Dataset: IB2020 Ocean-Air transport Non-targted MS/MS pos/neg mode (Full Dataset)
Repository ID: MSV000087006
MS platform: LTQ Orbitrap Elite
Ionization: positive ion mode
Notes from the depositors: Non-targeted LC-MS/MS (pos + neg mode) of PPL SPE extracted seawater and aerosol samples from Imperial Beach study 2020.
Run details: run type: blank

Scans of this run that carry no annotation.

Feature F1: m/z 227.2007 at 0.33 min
50.9593:1.1%, 61.9994:1.3%, 69.0179:1.2%, 80.9013:1.4%, 100.1116:6.7%, 116.8909:1.2%, 131.0793:1.4%, 183.9317:1.4%, 209.1638:8.7%, 227.2008:100.0%

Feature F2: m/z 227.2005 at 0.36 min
55.9024:1.1%, 59.0735:1.1%, 100.1114:9.2%, 153.9699:1.3%, 194.0314:1.5%, 199.1102:2.8%, 209.1335:1.6%, 209.1643:8.2%, 227.1991:100.0%

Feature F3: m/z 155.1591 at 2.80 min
90.9475:1.7%, 91.0537:16.5%, 92.0600:26.8%, 93.0664:1.6%, 108.9579:1.9%, 109.0645:3.2%, 113.9632:11.1%, 116.9655:4.8%, 121.0976:76.8%, 127.0754:1.6%, 131.9737:19.8%, 137.0596:2.6%, 142.9811:1.6%, 155.1586:100.0%

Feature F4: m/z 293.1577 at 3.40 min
105.0331:4.2%, 153.1099:2.1%, 171.1204:100.0%, 172.1237:5.9%, 275.1466:5.1%, 293.1570:95.8%

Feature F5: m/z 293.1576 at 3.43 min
105.0331:3.4%, 153.1098:1.8%, 171.1203:86.3%, 172.1237:4.8%, 275.1464:5.1%, 293.1569:100.0%

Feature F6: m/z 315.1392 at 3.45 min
62.0485:5.4%, 69.0337:5.8%, 78.9575:6.6%, 127.1307:7.4%, 135.9558:6.7%, 144.1400:5.8%, 156.8485:6.0%, 157.8183:6.1%, 169.0644:6.0%, 171.1206:34.6%, 193.1023:100.0%, 201.2462:5.9%, 236.8021:7.0%, 268.2512:9.0%, 297.1455:6.4%, 315.1358:62.4%

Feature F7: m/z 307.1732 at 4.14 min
185.1360:100.0%, 186.1393:7.8%, 307.1725:70.4%

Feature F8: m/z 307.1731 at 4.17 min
185.1360:100.0%, 186.1393:7.8%, 307.1725:73.7%

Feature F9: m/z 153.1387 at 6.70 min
59.0789:0.7%, 62.8956:0.7%, 71.9717:0.7%, 77.0648:0.7%, 106.0241:0.7%, 111.0798:1.3%, 111.8753:0.9%, 125.0589:2.5%, 135.0422:0.9%, 135.0793:1.1%, 153.1379:100.0%

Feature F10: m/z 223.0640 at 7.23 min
79.9396:11.1%, 95.9508:11.5%, 96.0676:11.9%, 99.0754:13.3%, 106.0993:11.6%, 117.0537:29.2%, 135.0430:18.9%, 137.8907:12.0%, 149.0955:15.1%, 149.1142:14.0%, 163.1106:21.3%, 167.0224:12.3%, 176.9427:11.6%, 177.0893:30.1%, 177.1263:21.0%, 195.1147:21.8%, 205.1207:42.1%, 223.0629:100.0%

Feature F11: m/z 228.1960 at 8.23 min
67.0543:7.1%, 69.0699:7.4%, 81.0694:12.3%, 83.0850:23.0%, 93.0700:5.6%, 95.0850:57.2%, 97.1007:23.8%, 107.0854:7.3%, 109.1007:48.6%, 111.0801:13.9%, 119.0853:9.5%, 121.1004:5.5%, 123.0803:6.2%, 123.1168:9.2%, 129.0911:7.9%, 133.1010:19.1%, 135.1170:7.3%, 137.0961:14.4%, 141.0916:4.3%, 147.1169:9.8%, 149.1323:8.7%, 151.1113:5.5%, 151.1477:16.0%, 175.1476:100.0%, 193.1581:50.5%, 210.1844:80.3%, 211.1686:14.2%, 228.1968:53.1%

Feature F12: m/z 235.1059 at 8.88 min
111.0532:22.0%, 151.0386:55.9%, 152.0418:2.9%, 235.1055:100.0%

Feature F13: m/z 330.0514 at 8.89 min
289.0232:3.5%, 307.0345:58.9%, 325.0451:100.0%, 330.0506:22.4%

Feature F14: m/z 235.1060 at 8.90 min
111.0532:17.3%, 151.0386:47.0%, 152.0419:1.3%, 235.1055:100.0%

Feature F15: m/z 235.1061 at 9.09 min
111.0531:16.3%, 151.0385:43.6%, 235.1053:100.0%

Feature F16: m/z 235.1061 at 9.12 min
111.0531:15.9%, 151.0384:43.8%, 235.1053:100.0%

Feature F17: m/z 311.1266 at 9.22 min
50.9178:3.3%, 61.9293:3.2%, 62.0757:3.6%, 71.0853:3.9%, 73.9532:4.4%, 84.9300:3.9%, 105.0820:3.6%, 108.0113:3.4%, 142.9379:100.0%, 143.0102:3.9%, 149.0558:3.4%, 156.0760:4.4%, 160.9487:4.5%, 169.8815:3.3%, 171.1794:3.9%, 209.1171:11.8%, 217.9437:4.0%, 223.7495:4.2%, 237.1109:23.5%, 247.1301:6.5%, 273.7990:3.3%, 311.1250:97.7%

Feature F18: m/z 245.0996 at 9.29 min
66.9465:1.5%, 91.0620:1.2%, 162.1960:1.2%, 184.8888:3.5%, 199.1116:3.4%, 217.1213:3.3%, 227.1077:2.4%, 227.1436:2.2%, 245.0984:100.0%

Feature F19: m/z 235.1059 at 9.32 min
111.0530:16.1%, 151.0383:45.7%, 235.1052:100.0%

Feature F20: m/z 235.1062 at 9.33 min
111.0530:15.4%, 151.0383:44.7%, 235.1053:100.0%

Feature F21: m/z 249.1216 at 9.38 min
55.9926:2.1%, 62.9753:1.8%, 63.9111:1.7%, 72.9673:2.4%, 111.0530:32.4%, 123.0749:1.7%, 125.8768:2.0%, 137.0589:2.2%, 151.0380:3.7%, 155.9669:1.9%, 161.0739:2.6%, 161.0955:3.3%, 161.9185:1.8%, 165.0541:30.0%, 175.1103:3.7%, 189.0905:4.2%, 189.1260:3.6%, 193.1214:34.9%, 203.1052:6.2%, 207.1007:3.1%, 221.1152:3.7%, 231.0993:3.4%, 231.1368:5.4%, 249.1207:100.0%

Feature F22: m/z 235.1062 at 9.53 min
111.0531:16.9%, 151.0384:47.4%, 217.0853:1.0%, 235.1055:100.0%

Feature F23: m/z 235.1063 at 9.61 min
111.0531:16.6%, 151.0385:46.6%, 217.0869:0.9%, 235.1056:100.0%

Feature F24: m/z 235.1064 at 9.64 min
111.0531:15.7%, 151.0385:47.2%, 217.1215:1.1%, 235.1056:100.0%

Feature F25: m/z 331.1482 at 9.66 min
114.9613:8.8%, 126.1302:4.2%, 147.9994:4.3%, 154.1086:13.7%, 164.0014:12.8%, 170.0851:86.8%, 170.8188:4.1%, 179.0527:19.7%, 181.0866:5.7%, 186.1359:3.8%, 186.1644:17.3%, 202.1417:47.5%, 243.1387:6.0%, 248.1925:4.0%, 271.1319:5.9%, 313.1786:9.6%, 331.1478:100.0%

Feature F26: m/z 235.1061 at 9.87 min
111.0529:16.0%, 151.0383:47.7%, 175.1112:1.1%, 217.0851:1.1%, 217.1215:1.7%, 235.1053:100.0%

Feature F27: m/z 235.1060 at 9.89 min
111.0529:16.3%, 151.0381:47.4%, 179.1061:1.4%, 217.0850:1.1%, 217.1207:1.1%, 235.1052:100.0%

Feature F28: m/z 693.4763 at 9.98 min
55.0229:2.8%, 66.8857:3.4%, 102.8784:3.0%, 104.9946:2.7%, 109.9927:2.8%, 164.0774:2.7%, 184.0722:10.8%, 224.1562:2.9%, 286.7586:3.0%, 313.2735:3.0%, 329.2656:2.6%, 377.1541:2.9%, 427.9014:2.6%, 580.0651:3.0%, 601.2241:3.2%, 693.4721:100.0%

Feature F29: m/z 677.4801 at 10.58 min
75.9408:1.3%, 114.1172:1.3%, 124.9991:1.6%, 141.9415:1.4%, 184.0728:17.8%, 185.0772:3.7%, 272.0820:1.4%, 379.9054:1.3%, 414.9972:1.4%, 425.9721:1.5%, 503.2863:1.5%, 504.1241:1.4%, 536.4720:6.2%, 652.2824:1.4%, 677.4780:100.0%

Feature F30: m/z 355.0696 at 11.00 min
54.0238:2.5%, 57.0545:2.3%, 73.0467:8.0%, 89.0595:2.7%, 89.9894:3.0%, 89.9951:2.6%, 91.0568:100.0%, 95.0850:2.9%, 109.0675:3.9%, 114.0727:22.2%, 117.0537:2.4%, 134.9554:2.9%, 160.1763:2.5%, 162.8804:4.2%, 192.9967:2.9%, 194.0242:2.4%, 254.2476:5.2%, 268.0402:2.6%, 268.9774:35.1%, 284.0709:2.6%, 285.0085:82.5%, 286.9875:26.9%, 303.0194:45.5%, 333.9599:2.5%, 347.2664:2.6%, 355.0680:84.3%

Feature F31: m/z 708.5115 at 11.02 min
56.0127:2.6%, 67.9838:2.7%, 91.8887:2.7%, 105.9765:2.8%, 123.1362:3.5%, 124.1458:2.9%, 128.0426:3.5%, 184.0710:5.7%, 215.1263:4.7%, 227.2001:12.8%, 252.9170:3.2%, 439.1996:10.0%, 459.5353:3.2%, 487.2137:3.0%, 495.2644:100.0%, 551.3268:94.0%, 592.3297:3.6%, 607.3885:33.3%

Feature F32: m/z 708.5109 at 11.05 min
184.0717:2.2%, 227.1999:4.8%, 439.2007:8.2%, 495.2638:99.0%, 551.3260:100.0%, 607.3881:33.9%, 663.4618:4.4%

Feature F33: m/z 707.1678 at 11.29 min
69.0441:1.8%, 78.0963:1.5%, 152.0273:2.3%, 184.0726:2.8%, 197.0775:2.7%, 211.0927:3.7%, 278.0038:1.6%, 283.2610:2.7%, 325.3667:1.6%, 333.9132:1.6%, 354.4395:1.7%, 423.1956:9.5%, 481.1456:1.7%, 519.3616:9.9%, 533.3809:7.4%, 578.3005:1.8%, 614.4927:1.7%, 668.8230:1.7%, 707.1657:100.0%

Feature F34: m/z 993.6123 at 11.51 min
92.9859:1.7%, 147.0651:2.8%, 188.0763:1.5%, 201.1116:2.5%, 219.2504:1.5%, 225.8659:1.5%, 236.7377:1.5%, 238.8496:1.5%, 246.7937:1.5%, 258.7916:1.6%, 291.8943:1.8%, 313.2365:12.1%, 376.8424:1.6%, 401.2149:2.7%, 410.9961:1.5%, 481.2734:20.2%, 482.2758:5.4%, 535.3207:15.6%, 536.3193:5.2%, 594.5801:1.7%, 681.3804:11.8%, 682.3718:1.8%, 730.6829:1.5%, 735.4269:7.4%, 881.4639:4.2%, 882.4565:2.8%, 967.5652:1.5%, 993.6073:100.0%

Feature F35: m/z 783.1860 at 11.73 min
78.0762:6.2%, 118.9300:6.4%, 171.9450:6.2%, 186.1394:6.1%, 195.0031:11.2%, 198.9738:13.7%, 207.0356:6.8%, 221.2146:6.6%, 279.7569:6.4%, 363.8417:6.2%, 423.8151:6.3%, 444.0165:6.2%, 524.1192:6.1%, 527.3307:27.9%, 541.4797:6.0%, 548.1583:7.2%, 555.2262:26.8%, 591.2062:6.6%, 667.2607:6.2%, 735.9446:5.9%, 783.1831:100.0%

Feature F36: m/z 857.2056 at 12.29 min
63.0036:1.5%, 95.1147:1.5%, 112.1140:1.5%, 132.1058:1.3%, 134.9784:1.7%, 171.8603:1.4%, 190.8172:1.8%, 232.0058:1.4%, 318.8790:1.6%, 493.4267:1.5%, 564.5243:1.5%, 592.9612:1.8%, 633.6203:1.6%, 667.7226:1.5%, 741.4382:1.5%, 782.8081:1.8%, 783.2581:1.5%, 857.2015:100.0%

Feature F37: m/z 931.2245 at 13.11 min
53.9228:2.4%, 60.9401:2.7%, 113.9184:2.9%, 124.0005:2.9%, 149.1227:2.6%, 183.2339:2.7%, 230.8316:2.7%, 254.9161:3.0%, 296.3075:2.9%, 327.8086:2.6%, 386.7603:4.6%, 484.4915:3.0%, 542.1433:3.2%, 545.2465:2.7%, 661.6946:3.1%, 683.9632:3.3%, 854.3870:3.2%, 931.2192:100.0%

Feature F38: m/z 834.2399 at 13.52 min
91.0569:27.8%, 149.0442:16.7%, 167.0549:63.6%, 221.0838:12.3%, 225.0415:29.5%, 226.0423:8.9%, 239.0940:85.8%, 240.0943:26.0%, 241.0923:15.6%, 268.9778:10.2%, 285.0095:18.1%, 299.0607:100.0%, 300.0611:36.5%, 301.0587:34.5%, 303.0174:15.4%, 344.9754:12.5%, 346.9742:12.5%, 355.0687:70.9%, 356.0687:42.7%, 357.0674:53.8%, 359.0270:39.6%, 360.0282:22.0%, 361.0247:29.2%, 373.0796:12.0%, 374.0797:9.2%, 375.0764:11.6%, 415.0358:11.2%, 417.0339:13.7%

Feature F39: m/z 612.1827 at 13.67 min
91.0568:40.0%, 114.0729:11.9%, 149.0443:6.8%, 167.0548:26.0%, 169.0517:5.3%, 221.0843:6.8%, 239.0942:48.8%, 240.0950:16.2%, 241.0908:23.7%, 268.9780:8.0%, 270.9739:6.2%, 285.0083:18.0%, 286.0090:8.3%, 287.0100:11.4%, 299.0605:36.7%, 300.0613:16.1%, 301.0582:30.5%, 303.0193:10.8%, 305.0183:8.4%, 346.9713:7.3%, 355.0686:55.4%, 356.0691:35.3%, 357.0666:100.0%, 373.0782:11.7%, 374.0791:6.6%, 375.0774:18.3%, 417.0340:8.4%, 420.9907:18.8%

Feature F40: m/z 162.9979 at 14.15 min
116.9657:13.4%, 139.9816:100.0%

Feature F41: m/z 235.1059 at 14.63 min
111.0530:16.0%, 115.0353:2.2%, 147.1158:1.6%, 151.0382:48.0%, 151.0740:1.8%, 157.0999:1.5%, 175.0740:1.9%, 175.1107:1.8%, 179.1058:1.8%, 188.9581:1.6%, 189.0889:2.0%, 189.1256:2.0%, 193.1214:1.6%, 207.0522:2.2%, 207.1002:1.6%, 217.0841:2.4%, 217.1203:2.7%, 235.1061:100.0%

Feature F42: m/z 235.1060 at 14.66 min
67.9324:1.1%, 111.0530:16.9%, 115.0360:1.8%, 125.8819:1.0%, 147.0805:1.1%, 147.1168:1.0%, 151.0383:50.6%, 165.0903:1.6%, 175.0743:2.6%, 175.1115:2.9%, 175.1475:2.0%, 179.1055:1.3%, 188.9603:2.4%, 189.0903:2.5%, 189.1265:2.0%, 193.0849:1.8%, 206.9700:1.9%, 207.0534:3.0%, 217.0850:2.5%, 217.1226:3.5%, 219.2533:1.1%, 235.1054:100.0%

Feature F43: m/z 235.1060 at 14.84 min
86.0955:1.1%, 111.0530:16.4%, 115.0357:2.8%, 147.0791:1.3%, 151.0382:52.2%, 151.0745:1.5%, 161.0589:1.4%, 161.0945:2.2%, 175.0745:2.2%, 175.1105:1.9%, 179.1061:1.4%, 188.9590:3.2%, 189.0895:3.5%, 189.1264:3.1%, 193.0847:2.3%, 193.8144:1.4%, 206.9691:1.5%, 207.0522:3.4%, 207.1005:1.4%, 207.1367:1.9%, 217.0830:3.5%, 217.1199:3.5%, 235.1045:100.0%

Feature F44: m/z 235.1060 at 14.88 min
110.0886:1.0%, 111.0531:16.4%, 115.0360:2.1%, 134.1693:1.0%, 145.8262:1.0%, 151.0384:47.9%, 151.0751:1.5%, 161.0951:1.0%, 175.0748:2.8%, 175.1113:2.1%, 175.1472:1.0%, 179.1054:1.3%, 188.9597:3.4%, 189.0905:2.4%, 189.1269:3.3%, 191.1052:1.1%, 193.0862:1.8%, 193.1216:1.8%, 206.9697:2.2%, 207.0519:3.6%, 207.1006:1.1%, 207.1372:1.1%, 217.0852:2.6%, 217.1206:4.1%, 235.1055:100.0%

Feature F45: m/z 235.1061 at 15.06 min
111.0531:15.3%, 133.1013:1.5%, 151.0383:53.2%, 151.0758:1.9%, 161.0597:1.2%, 161.0964:2.0%, 175.0399:1.5%, 175.0756:3.0%, 175.1108:3.2%, 175.1479:1.3%, 179.1066:2.1%, 189.0904:3.2%, 189.1279:2.1%, 193.0868:1.4%, 193.1217:1.8%, 207.1019:1.5%, 217.0869:2.8%, 217.1206:4.3%, 235.1067:100.0%

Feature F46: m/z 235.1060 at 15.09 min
58.9212:1.0%, 60.9604:1.0%, 72.0173:1.0%, 95.0851:1.4%, 111.0531:16.3%, 133.1007:1.1%, 147.0802:1.3%, 147.1167:2.0%, 151.0385:46.8%, 161.0958:2.9%, 171.0797:1.3%, 175.0749:3.6%, 175.1116:3.5%, 177.0918:1.1%, 179.1065:2.3%, 189.0908:3.5%, 189.1272:3.1%, 193.1237:1.4%, 196.0227:1.0%, 207.1011:3.4%, 207.1358:1.1%, 217.0856:2.8%, 217.1214:2.9%, 235.1060:100.0%

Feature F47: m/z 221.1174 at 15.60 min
55.8924:3.2%, 58.9433:2.8%, 65.0728:3.2%, 72.0005:3.2%, 111.0799:3.4%, 121.9947:3.6%, 135.9051:3.6%, 137.0949:3.9%, 157.0890:3.2%, 161.0591:3.3%, 161.0955:8.9%, 161.1321:4.8%, 165.0538:29.0%, 173.1334:3.6%, 175.0750:7.2%, 175.1107:13.4%, 179.0698:4.1%, 179.1060:25.2%, 185.9745:3.0%, 193.0841:3.6%, 193.1225:3.7%, 193.1587:4.0%, 203.0700:8.0%, 203.1063:13.5%, 209.0228:3.6%, 221.1144:100.0%

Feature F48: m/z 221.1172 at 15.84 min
58.9942:3.0%, 62.0444:2.6%, 70.0347:2.6%, 121.0641:7.9%, 133.1003:5.1%, 137.0595:3.6%, 147.0797:8.3%, 147.1160:3.6%, 150.1267:3.4%, 151.1111:3.0%, 153.0898:4.8%, 161.0587:3.3%, 161.0954:9.7%, 161.1305:5.1%, 165.0540:29.7%, 165.0894:5.4%, 175.0742:10.8%, 175.1112:12.0%, 175.1473:5.3%, 179.1059:23.5%, 180.2272:3.1%, 193.0851:8.2%, 193.1219:5.7%, 193.1582:3.0%, 203.0697:8.1%, 203.1052:11.4%, 221.1142:100.0%
